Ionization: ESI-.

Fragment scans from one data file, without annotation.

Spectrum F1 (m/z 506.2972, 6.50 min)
idx,Peak m/z,height
1,61.9884,1946
2,224.0693,848
3,281.2488,10000

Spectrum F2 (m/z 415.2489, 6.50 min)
idx,Peak m/z,height
1,415.2491,10000

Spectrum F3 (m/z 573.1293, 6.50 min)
idx,Peak m/z,height
1,573.1292,9565
2,573.3049,10000

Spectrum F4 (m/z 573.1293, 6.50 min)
idx,Peak m/z,height
1,573.1298,10000
2,573.3043,7993

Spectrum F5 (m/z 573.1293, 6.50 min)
idx,Peak m/z,height
1,569.1353,396
2,573.1293,10000

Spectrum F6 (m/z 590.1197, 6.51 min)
idx,Peak m/z,height
1,590.1196,10000

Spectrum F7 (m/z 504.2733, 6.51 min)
idx,Peak m/z,height
1,504.2733,10000

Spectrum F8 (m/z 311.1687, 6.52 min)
idx,Peak m/z,height
1,311.1687,10000

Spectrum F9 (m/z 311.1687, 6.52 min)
idx,Peak m/z,height
1,202.0788,250
2,311.1692,10000

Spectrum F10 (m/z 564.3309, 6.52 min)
idx,Peak m/z,height
1,564.3308,10000

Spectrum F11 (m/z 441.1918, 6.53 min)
idx,Peak m/z,height
1,441.1918,10000

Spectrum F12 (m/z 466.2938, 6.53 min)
idx,Peak m/z,height
1,466.2939,10000

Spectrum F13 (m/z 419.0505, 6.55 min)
idx,Peak m/z,height
1,202.0788,7729
2,357.0136,3828
3,373.0453,10000

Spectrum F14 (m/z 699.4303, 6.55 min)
idx,Peak m/z,height
1,202.0788,210
2,323.2083,78
3,341.2186,333
4,355.2344,113
5,511.3852,223
6,636.4338,1289
7,637.4418,81
8,699.4297,10000

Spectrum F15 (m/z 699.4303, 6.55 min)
idx,Peak m/z,height
1,202.0788,1037
2,341.2186,313
3,636.4341,1105
4,699.4297,10000

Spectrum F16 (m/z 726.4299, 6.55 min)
idx,Peak m/z,height
1,88.9881,10000
2,202.0788,517
3,341.2187,444
4,636.4340,1278
5,726.4304,2396

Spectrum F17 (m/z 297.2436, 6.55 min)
idx,Peak m/z,height
1,297.2436,10000

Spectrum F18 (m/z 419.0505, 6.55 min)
idx,Peak m/z,height
1,297.2436,10000
2,298.2470,2101
3,419.0505,2729

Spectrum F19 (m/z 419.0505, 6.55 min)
idx,Peak m/z,height
1,202.0788,10000
2,373.0440,5068

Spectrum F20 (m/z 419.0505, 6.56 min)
idx,Peak m/z,height
1,202.0788,4534
2,373.0446,10000

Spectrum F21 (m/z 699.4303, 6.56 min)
idx,Peak m/z,height
1,202.0788,605
2,203.0818,90
3,323.2091,70
4,341.2186,368
5,355.2354,96
6,511.3849,233
7,636.4342,1467
8,637.4397,93
9,699.4297,10000

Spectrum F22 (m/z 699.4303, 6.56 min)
idx,Peak m/z,height
1,202.0788,1443
2,203.0832,220
3,341.2192,351
4,636.4331,1105
5,699.4299,10000

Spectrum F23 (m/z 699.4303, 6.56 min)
idx,Peak m/z,height
1,699.4301,10000

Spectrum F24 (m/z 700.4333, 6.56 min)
idx,Peak m/z,height
1,145.9630,589
2,181.0717,1393
3,202.0788,2982
4,203.0821,496
5,433.2359,863
6,489.2184,3177
7,490.2217,1169
8,501.1766,457
9,566.3465,574
10,597.3048,909
11,636.4330,1170
12,637.4360,429
13,672.4114,1712
14,673.4143,646
15,674.4091,634
16,682.4401,10000
17,683.4432,3993
18,684.4460,874
19,700.4333,5970

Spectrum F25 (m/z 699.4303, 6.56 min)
idx,Peak m/z,height
1,202.0788,133
2,341.2191,351
3,511.3863,219
4,636.4349,1200
5,699.4309,10000

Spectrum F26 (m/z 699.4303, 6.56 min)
idx,Peak m/z,height
1,202.0788,1293
2,341.2188,322
3,636.4349,1140
4,699.4295,10000

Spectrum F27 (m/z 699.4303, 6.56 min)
idx,Peak m/z,height
1,202.0788,10000
2,636.4354,4556

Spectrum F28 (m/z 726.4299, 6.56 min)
idx,Peak m/z,height
1,419.0505,440
2,636.4332,849
3,672.4114,1531
4,673.4144,646
5,674.4090,517
6,682.4401,8320
7,683.4432,3267
8,684.4460,748
9,699.4303,10000
10,700.4333,4246
11,701.4358,959

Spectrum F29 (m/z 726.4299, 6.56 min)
idx,Peak m/z,height
1,88.9881,10000

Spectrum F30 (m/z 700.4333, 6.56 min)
idx,Peak m/z,height
1,202.0788,10000
2,341.2191,1814
3,342.2222,1710
4,512.3916,2196
5,637.4382,9810

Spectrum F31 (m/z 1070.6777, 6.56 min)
idx,Peak m/z,height
1,1070.6776,10000

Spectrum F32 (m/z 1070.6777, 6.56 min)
idx,Peak m/z,height
1,152.9960,10000
2,433.2359,7861
3,434.2388,441

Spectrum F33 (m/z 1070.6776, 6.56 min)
idx,Peak m/z,height
1,152.9961,6294
2,433.2363,10000
3,434.2396,520
4,1070.6788,4917

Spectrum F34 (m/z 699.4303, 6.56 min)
idx,Peak m/z,height
1,193.1339,678
2,202.0788,10000
3,203.0818,1705
4,228.1718,1077
5,341.2195,1350
6,511.3840,1057
7,636.4338,4507
8,699.4307,1194

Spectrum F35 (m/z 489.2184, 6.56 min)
idx,Peak m/z,height
1,489.2184,10000

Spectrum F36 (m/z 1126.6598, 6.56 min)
idx,Peak m/z,height
1,1126.6598,10000

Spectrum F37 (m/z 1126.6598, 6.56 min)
idx,Peak m/z,height
1,210.1608,456
2,228.1712,472
3,305.1077,732
4,337.0977,412
5,341.2184,1482
6,348.0891,555
7,349.0971,2827
8,365.0914,496
9,377.0901,3167
10,391.1449,494
11,392.1521,509
12,419.1389,433
13,420.1470,509
14,489.2177,10000
15,490.2205,781
16,511.3856,786
17,636.4329,2192

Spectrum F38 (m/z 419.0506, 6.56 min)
idx,Peak m/z,height
1,202.0788,7744
2,373.0452,10000

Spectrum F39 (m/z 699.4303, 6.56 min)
idx,Peak m/z,height
1,489.2184,2190
2,490.2217,740
3,636.4331,847
4,637.4360,350
5,672.4114,960
6,673.4142,345
7,674.4092,372
8,682.4402,7183
9,683.4432,2964
10,684.4460,700
11,699.4304,10000

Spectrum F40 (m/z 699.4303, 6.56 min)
idx,Peak m/z,height
1,202.0788,1254
2,203.0818,187
3,323.2092,119
4,341.2191,442
5,511.3864,134
6,636.4338,1098
7,637.4372,91
8,699.4297,10000
